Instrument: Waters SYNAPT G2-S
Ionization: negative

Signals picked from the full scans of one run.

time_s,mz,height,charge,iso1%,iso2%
260,257.212,2.0e2,-,-,-
260,227.164,2.0e2,-,-,-
260,355.249,2.0e2,-,-,-
260,297.021,1.9e2,-,-,-
260,365.142,1.6e2,-,-,-
260,229.953,1.5e2,-,-,-
265,223.134,2.4e2,-,-,-
265,287.067,2.4e2,-,-,-
265,215.129,2.3e2,-,-,-
265,313.202,1.9e2,-,-,-
265,138.104,1.8e2,-,-,-
265,669.459,1.7e2,-,-,-
265,379.216,1.6e2,-,-,-
265,135.045,1.4e2,-,-,-
265,160.976,1.1e2,-,-,-
268,382.180,2.6e2,-,-,-
268,468.220,2.1e2,-,-,-
268,395.317,2.1e2,-,-,-
268,357.166,2.1e2,-,-,-
268,429.153,1.9e2,-,-,-
268,267.197,1.8e2,-,-,-
268,612.315,1.8e2,-,-,-
268,269.249,1.6e2,-,-,-
268,208.987,1.3e2,-,-,-
268,293.212,1.3e2,-,-,-
271,267.156,2.6e2,-,-,-
271,616.353,2.4e2,-,-,-
271,124.041,2.0e2,-,-,-
271,401.124,2.0e2,-,-,-
271,287.223,1.8e2,-,-,-
271,197.155,1.6e2,-,-,-
271,197.020,1.3e2,-,-,-
274,282.252,2.7e2,-,-,-
274,313.104,2.3e2,-,-,-
274,443.301,2.2e2,-,-,-
274,327.164,1.7e2,-,-,-
274,635.412,1.7e2,-,-,-
274,251.130,1.7e2,-,-,-
274,287.151,1.6e2,-,-,-
274,440.187,1.6e2,-,-,-
